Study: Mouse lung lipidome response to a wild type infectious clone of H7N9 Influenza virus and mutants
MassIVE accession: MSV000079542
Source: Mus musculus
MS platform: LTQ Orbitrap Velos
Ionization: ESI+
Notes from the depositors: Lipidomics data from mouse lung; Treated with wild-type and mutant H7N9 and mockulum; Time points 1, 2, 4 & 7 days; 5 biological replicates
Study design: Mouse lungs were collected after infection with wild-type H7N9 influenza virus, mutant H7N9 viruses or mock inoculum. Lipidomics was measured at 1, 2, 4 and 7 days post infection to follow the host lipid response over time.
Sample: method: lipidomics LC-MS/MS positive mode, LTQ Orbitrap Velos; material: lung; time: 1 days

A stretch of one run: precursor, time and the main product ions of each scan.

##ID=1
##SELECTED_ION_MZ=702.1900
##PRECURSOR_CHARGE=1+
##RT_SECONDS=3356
Peak m/z | Relative
206.986 | 8
237.016 | 100
237.998 | 37
239.030 | 45
311.048 | 14
312.135 | 7
313.067 | 10
357.085 | 5
387.103 | 7
684.999 | 6

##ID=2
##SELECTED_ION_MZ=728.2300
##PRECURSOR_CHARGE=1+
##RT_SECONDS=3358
Peak m/z | Relative
363.272 | 25
364.280 | 100
365.257 | 84
366.302 | 17
390.378 | 9
586.619 | 14
587.624 | 46
669.510 | 27
709.694 | 37
710.638 | 13

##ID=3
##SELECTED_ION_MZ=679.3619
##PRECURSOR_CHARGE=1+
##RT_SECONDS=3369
Peak m/z | Relative
124.980 | 7
184.073 | 100
185.076 | 12
270.028 | 7
323.380 | 7
493.245 | 8
511.262 | 9
549.313 | 36
605.375 | 35
661.429 | 9

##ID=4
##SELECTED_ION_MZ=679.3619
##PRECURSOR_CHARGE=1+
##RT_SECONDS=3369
Peak m/z | Relative
184.022 | 21
567.485 | 6
605.394 | 8
615.771 | 6
623.448 | 42
633.681 | 50
634.763 | 29
660.570 | 16
661.495 | 100
662.530 | 15

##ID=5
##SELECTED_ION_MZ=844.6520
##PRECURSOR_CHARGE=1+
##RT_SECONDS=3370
Peak m/z | Relative
184.019 | 28
588.413 | 6
659.756 | 100
660.608 | 5
703.630 | 90
781.663 | 6
784.606 | 15
785.660 | 28
786.725 | 36
826.686 | 34

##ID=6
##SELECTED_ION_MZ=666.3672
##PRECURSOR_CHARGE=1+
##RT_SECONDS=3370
Peak m/z | Relative
184.073 | 9
223.052 | 6
271.205 | 7
279.114 | 10
335.177 | 9
433.154 | 8
453.123 | 10
509.184 | 44
565.247 | 10
621.310 | 100

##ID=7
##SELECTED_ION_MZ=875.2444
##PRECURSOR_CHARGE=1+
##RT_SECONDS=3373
Peak m/z | Relative
183.998 | 48
292.095 | 89
506.312 | 27
690.686 | 32
691.597 | 36
814.698 | 78
815.647 | 94
816.661 | 49
856.680 | 95
857.620 | 100

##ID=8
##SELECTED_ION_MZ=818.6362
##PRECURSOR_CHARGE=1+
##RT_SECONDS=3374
Peak m/z | Relative
184.029 | 9
633.662 | 12
677.589 | 20
760.665 | 100

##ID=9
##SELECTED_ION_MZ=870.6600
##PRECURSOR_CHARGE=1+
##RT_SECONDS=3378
Peak m/z | Relative
183.956 | 45
685.688 | 100
729.741 | 76
772.713 | 14
788.573 | 21
810.479 | 23
811.635 | 42
812.587 | 40
827.315 | 14
852.572 | 65

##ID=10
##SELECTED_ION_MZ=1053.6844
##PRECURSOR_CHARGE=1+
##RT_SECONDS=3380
Peak m/z | Relative
281.013 | 21
284.281 | 21
382.333 | 19
812.724 | 23
830.821 | 19
923.563 | 38
952.913 | 19
955.683 | 22
994.845 | 45
1035.865 | 100

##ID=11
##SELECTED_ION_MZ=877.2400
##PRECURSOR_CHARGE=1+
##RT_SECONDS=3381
Peak m/z | Relative
300.036 | 86
478.459 | 80
504.466 | 100
505.566 | 44
560.393 | 99
816.781 | 68
817.673 | 70
818.611 | 34
858.769 | 49
859.619 | 82

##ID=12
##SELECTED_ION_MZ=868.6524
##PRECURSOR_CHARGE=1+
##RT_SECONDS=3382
Peak m/z | Relative
682.670 | 8
683.729 | 70
770.835 | 6
783.789 | 14
808.701 | 10
809.736 | 19
810.718 | 100
832.858 | 4
850.785 | 23

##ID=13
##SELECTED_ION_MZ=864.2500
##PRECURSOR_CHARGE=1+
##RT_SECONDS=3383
Peak m/z | Relative
184.052 | 27
355.102 | 43
371.165 | 36
373.177 | 27
445.209 | 18
447.212 | 20
679.810 | 19
782.707 | 100
805.583 | 17
815.318 | 25

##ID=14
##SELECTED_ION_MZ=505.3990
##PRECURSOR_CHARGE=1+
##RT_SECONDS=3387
Peak m/z | Relative
100.112 | 76
123.116 | 73
145.080 | 57
149.045 | 81
163.016 | 79
184.073 | 97
346.314 | 57
404.209 | 100
437.455 | 59
446.267 | 89

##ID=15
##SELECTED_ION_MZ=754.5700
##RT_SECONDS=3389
Peak m/z | Relative
146.982 | 73
184.073 | 13
365.264 | 15
389.305 | 46
390.308 | 100
391.312 | 72
549.486 | 35
571.469 | 80
695.449 | 41
695.552 | 14

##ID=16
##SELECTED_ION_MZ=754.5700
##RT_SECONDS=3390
Peak m/z | Relative
364.294 | 78
365.279 | 100
366.263 | 50
389.315 | 23
390.319 | 48
391.312 | 37
613.593 | 20
694.576 | 6
695.540 | 34
736.624 | 39

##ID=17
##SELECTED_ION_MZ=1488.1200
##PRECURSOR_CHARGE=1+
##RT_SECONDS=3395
Peak m/z | Relative
695.614 | 33
728.597 | 56
754.688 | 56
756.653 | 100
768.876 | 19
771.034 | 40
838.667 | 39
859.542 | 22
885.713 | 19
1443.930 | 26

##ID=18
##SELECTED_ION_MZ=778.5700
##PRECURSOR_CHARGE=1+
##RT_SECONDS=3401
Peak m/z | Relative
385.305 | 15
386.316 | 27
387.309 | 17
389.338 | 35
390.300 | 100
392.310 | 56
393.314 | 76
394.315 | 41
637.617 | 11
760.613 | 41

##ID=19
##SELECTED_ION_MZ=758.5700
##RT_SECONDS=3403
Peak m/z | Relative
183.999 | 100
294.284 | 19
574.536 | 9
575.598 | 5
697.547 | 8
698.545 | 81
699.536 | 46

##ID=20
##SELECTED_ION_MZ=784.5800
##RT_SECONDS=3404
Peak m/z | Relative
184.018 | 60
599.581 | 4
600.588 | 15
601.578 | 9
643.636 | 9
723.625 | 8
724.590 | 100
725.576 | 64

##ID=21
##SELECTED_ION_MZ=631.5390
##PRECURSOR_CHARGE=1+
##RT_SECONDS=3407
Peak m/z | Relative
341.384 | 11
342.319 | 11
345.355 | 9
346.286 | 11
377.403 | 11
379.307 | 9
573.426 | 9
612.587 | 26
613.564 | 100
614.558 | 29

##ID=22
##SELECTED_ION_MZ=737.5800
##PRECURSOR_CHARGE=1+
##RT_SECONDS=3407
Peak m/z | Relative
184.073 | 100
185.077 | 34
186.078 | 27

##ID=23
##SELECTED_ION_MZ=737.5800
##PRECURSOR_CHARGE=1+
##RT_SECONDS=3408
Peak m/z | Relative
184.011 | 100
185.004 | 40
186.015 | 31
186.954 | 6

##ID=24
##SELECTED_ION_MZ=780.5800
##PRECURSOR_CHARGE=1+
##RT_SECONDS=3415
Peak m/z | Relative
389.354 | 19
390.316 | 86
391.292 | 100
392.274 | 47
393.271 | 5
394.325 | 5
639.616 | 9
721.534 | 15
761.655 | 5
762.654 | 29

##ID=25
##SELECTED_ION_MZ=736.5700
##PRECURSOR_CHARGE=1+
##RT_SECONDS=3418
Peak m/z | Relative
184.073 | 100
185.077 | 25
186.077 | 11

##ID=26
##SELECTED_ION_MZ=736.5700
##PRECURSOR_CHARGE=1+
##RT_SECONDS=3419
Peak m/z | Relative
184.022 | 100
184.997 | 28
185.999 | 12

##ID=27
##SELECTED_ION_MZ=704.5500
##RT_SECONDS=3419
Peak m/z | Relative
339.311 | 16
340.283 | 27
341.283 | 18
364.280 | 67
365.256 | 100
366.230 | 57
390.272 | 12
391.268 | 19
392.273 | 13
686.600 | 39

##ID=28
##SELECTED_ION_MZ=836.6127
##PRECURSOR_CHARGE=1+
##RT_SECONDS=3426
Peak m/z | Relative
184.044 | 100
651.625 | 70
776.634 | 17
777.655 | 9
778.650 | 8

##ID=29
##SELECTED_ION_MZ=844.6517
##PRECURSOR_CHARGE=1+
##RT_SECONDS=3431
Peak m/z | Relative
184.057 | 25
659.707 | 100
682.766 | 17
703.671 | 18
784.770 | 14
785.607 | 20
786.667 | 30
808.824 | 6
826.674 | 43
827.655 | 7

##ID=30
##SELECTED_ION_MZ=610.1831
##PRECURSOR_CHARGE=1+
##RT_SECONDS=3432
Peak m/z | Relative
149.045 | 20
221.084 | 32
239.095 | 16
281.051 | 17
285.010 | 38
299.062 | 24
355.070 | 100
400.985 | 14
415.037 | 10
418.996 | 8

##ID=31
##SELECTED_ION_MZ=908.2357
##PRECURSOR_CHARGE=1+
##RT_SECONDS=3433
Peak m/z | Relative
104.107 | 12
149.045 | 10
184.073 | 12
281.050 | 14
285.009 | 27
299.062 | 23
305.980 | 100
341.017 | 20
355.069 | 72
359.028 | 30

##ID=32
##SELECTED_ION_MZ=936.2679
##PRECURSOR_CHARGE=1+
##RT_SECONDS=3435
Peak m/z | Relative
281.031 | 52
370.969 | 34
429.062 | 32
445.151 | 51
684.390 | 37
729.346 | 32
814.629 | 31
876.675 | 58
917.730 | 50
918.795 | 100

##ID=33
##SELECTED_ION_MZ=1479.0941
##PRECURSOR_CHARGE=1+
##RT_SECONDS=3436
Peak m/z | Relative
718.602 | 48
719.617 | 88
720.682 | 50
746.077 | 32
746.767 | 44
748.583 | 31
756.596 | 100
760.793 | 59
761.782 | 87
762.629 | 42

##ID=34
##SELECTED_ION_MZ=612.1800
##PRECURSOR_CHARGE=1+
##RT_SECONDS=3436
Peak m/z | Relative
149.045 | 25
221.084 | 34
239.095 | 17
285.009 | 25
287.007 | 20
299.062 | 17
355.070 | 62
356.070 | 38
357.068 | 100
402.982 | 16

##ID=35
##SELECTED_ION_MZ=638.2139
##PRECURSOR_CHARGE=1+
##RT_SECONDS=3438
Peak m/z | Relative
283.275 | 19
355.043 | 45
429.112 | 36
519.071 | 77
581.349 | 100
582.364 | 83
592.844 | 21
619.536 | 36
620.540 | 32
621.348 | 58

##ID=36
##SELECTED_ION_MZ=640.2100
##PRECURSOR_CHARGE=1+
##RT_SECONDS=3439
Peak m/z | Relative
283.294 | 67
307.332 | 39
311.084 | 100
520.951 | 47
577.604 | 19
582.495 | 19
583.304 | 19
621.867 | 40
622.639 | 76
623.440 | 31

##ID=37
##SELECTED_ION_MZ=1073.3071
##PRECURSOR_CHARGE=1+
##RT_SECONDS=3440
Peak m/z | Relative
355.144 | 32
356.207 | 14
357.141 | 11
429.172 | 22
430.101 | 15
431.120 | 11
503.125 | 14
579.237 | 12
1038.778 | 38
1039.399 | 100

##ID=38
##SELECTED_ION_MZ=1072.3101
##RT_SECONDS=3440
Peak m/z | Relative
281.156 | 20
341.081 | 11
355.027 | 60
371.213 | 13
429.105 | 45
445.155 | 14
503.145 | 42
577.189 | 9
1036.733 | 32
1037.422 | 100

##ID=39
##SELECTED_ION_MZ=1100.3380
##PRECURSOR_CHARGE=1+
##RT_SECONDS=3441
Peak m/z | Relative
281.026 | 63
341.002 | 44
355.087 | 100
356.155 | 48
429.197 | 62
430.134 | 81
445.182 | 29
503.165 | 36
504.221 | 35
1038.174 | 57

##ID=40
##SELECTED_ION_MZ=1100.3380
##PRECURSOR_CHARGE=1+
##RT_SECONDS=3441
Peak m/z | Relative
267.043 | 17
281.034 | 46
341.048 | 30
355.033 | 100
371.061 | 23
429.044 | 63
445.143 | 32
503.153 | 55
577.118 | 19
1037.212 | 44

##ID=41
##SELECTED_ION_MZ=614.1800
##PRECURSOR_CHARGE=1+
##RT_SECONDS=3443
Peak m/z | Relative
149.045 | 58
221.084 | 43
223.081 | 47
285.010 | 45
287.007 | 100
288.007 | 35
301.059 | 44
357.067 | 94
358.068 | 43
359.065 | 59

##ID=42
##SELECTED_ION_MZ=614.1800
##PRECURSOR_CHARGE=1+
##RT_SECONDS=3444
Peak m/z | Relative
223.029 | 5
283.010 | 5
355.068 | 17
356.083 | 27
357.075 | 100
358.056 | 49
359.058 | 69
373.147 | 5
581.130 | 11
597.040 | 9

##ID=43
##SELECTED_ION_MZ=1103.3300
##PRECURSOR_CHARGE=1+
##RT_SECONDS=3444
Peak m/z | Relative
341.207 | 54
341.896 | 39
355.138 | 100
356.136 | 82
357.076 | 68
358.087 | 41
429.158 | 66
430.213 | 50
503.203 | 52
1039.994 | 96

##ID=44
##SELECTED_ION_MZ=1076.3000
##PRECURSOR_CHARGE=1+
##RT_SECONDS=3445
Peak m/z | Relative
281.058 | 7
355.050 | 20
356.088 | 9
357.059 | 18
430.086 | 8
431.083 | 13
503.268 | 9
506.096 | 7
1039.354 | 8
1041.027 | 100

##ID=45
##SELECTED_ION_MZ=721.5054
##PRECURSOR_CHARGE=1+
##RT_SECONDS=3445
Peak m/z | Relative
184.073 | 100
185.077 | 25
186.077 | 17

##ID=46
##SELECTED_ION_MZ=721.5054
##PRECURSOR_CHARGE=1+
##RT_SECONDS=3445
Peak m/z | Relative
184.031 | 100
185.065 | 27
186.117 | 20
480.479 | 7
481.352 | 7
482.430 | 5
580.810 | 7
597.690 | 5

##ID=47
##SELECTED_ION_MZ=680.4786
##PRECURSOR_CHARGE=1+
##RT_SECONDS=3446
Peak m/z | Relative
295.165 | 12
535.649 | 17
539.693 | 28
557.570 | 20
561.610 | 25
617.574 | 18
624.470 | 32
635.543 | 32
662.531 | 81
663.560 | 100

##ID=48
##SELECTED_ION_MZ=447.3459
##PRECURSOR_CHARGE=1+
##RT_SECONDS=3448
Peak m/z | Relative
85.106 | 16
99.079 | 15
141.079 | 62
148.956 | 4
289.035 | 100
307.151 | 30
431.069 | 11

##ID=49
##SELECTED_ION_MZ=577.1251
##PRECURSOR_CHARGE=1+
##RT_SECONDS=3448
Peak m/z | Relative
221.010 | 87
264.224 | 35
265.226 | 26
281.073 | 49
355.055 | 100
415.018 | 59
489.041 | 39
517.477 | 11
558.514 | 35
559.584 | 32

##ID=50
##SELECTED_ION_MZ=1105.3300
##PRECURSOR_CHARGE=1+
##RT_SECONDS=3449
Peak m/z | Relative
283.053 | 46
356.146 | 85
357.100 | 100
358.137 | 61
431.186 | 62
432.064 | 88
445.099 | 39
505.209 | 61
1041.599 | 75
1042.404 | 47

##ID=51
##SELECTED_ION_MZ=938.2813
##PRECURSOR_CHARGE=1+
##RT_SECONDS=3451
Peak m/z | Relative
267.191 | 11
355.042 | 48
371.228 | 18
429.118 | 100
445.139 | 27
503.156 | 25
650.800 | 16
889.212 | 97
903.133 | 62
920.824 | 22

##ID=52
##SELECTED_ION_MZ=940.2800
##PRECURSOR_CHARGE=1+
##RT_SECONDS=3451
Peak m/z | Relative
355.135 | 24
429.179 | 54
430.115 | 20
431.160 | 32
505.084 | 23
890.414 | 18
891.277 | 100
905.172 | 72
921.799 | 18
922.753 | 22

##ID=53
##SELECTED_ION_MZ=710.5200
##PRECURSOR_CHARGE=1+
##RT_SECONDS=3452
Peak m/z | Relative
292.300 | 15
495.266 | 13
496.269 | 53
497.272 | 64
551.327 | 7
552.331 | 55
553.334 | 100
608.394 | 20
609.397 | 64
665.460 | 14

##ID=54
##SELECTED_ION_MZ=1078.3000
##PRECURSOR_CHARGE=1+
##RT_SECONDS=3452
Peak m/z | Relative
98.932 | 94
160.117 | 82
189.190 | 80
194.103 | 85
233.966 | 85
364.219 | 84
460.674 | 87
509.727 | 89
606.796 | 100
685.951 | 83

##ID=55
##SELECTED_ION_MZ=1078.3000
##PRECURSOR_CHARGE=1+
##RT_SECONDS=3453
Peak m/z | Relative
357.150 | 18
431.101 | 14
1043.198 | 100

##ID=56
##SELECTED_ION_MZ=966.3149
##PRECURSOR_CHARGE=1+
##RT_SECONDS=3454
Peak m/z | Relative
280.952 | 12
340.978 | 18
355.024 | 54
371.140 | 14
429.127 | 100
445.141 | 19
503.059 | 14
651.231 | 7
889.264 | 47
903.119 | 14

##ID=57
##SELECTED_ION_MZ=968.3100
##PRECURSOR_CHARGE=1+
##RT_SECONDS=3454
Peak m/z | Relative
281.124 | 40
341.058 | 47
355.178 | 48
356.146 | 26
429.167 | 100
430.190 | 66
431.154 | 93
870.732 | 26
891.185 | 89
905.594 | 40

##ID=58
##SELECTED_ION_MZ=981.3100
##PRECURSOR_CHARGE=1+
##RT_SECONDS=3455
Peak m/z | Relative
270.232 | 45
283.219 | 33
651.392 | 66
798.454 | 42
812.656 | 30
840.817 | 32
921.654 | 100
935.189 | 56
944.767 | 62
946.567 | 46

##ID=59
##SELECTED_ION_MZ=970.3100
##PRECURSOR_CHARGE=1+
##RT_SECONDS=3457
Peak m/z | Relative
355.272 | 58
357.087 | 62
429.137 | 84
430.306 | 62
431.182 | 100
432.121 | 30
433.075 | 42
522.162 | 29
893.286 | 98
907.356 | 64

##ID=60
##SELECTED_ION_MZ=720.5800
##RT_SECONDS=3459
Peak m/z | Relative
184.024 | 100
185.032 | 27
186.042 | 13
479.381 | 4
480.434 | 6
579.522 | 17
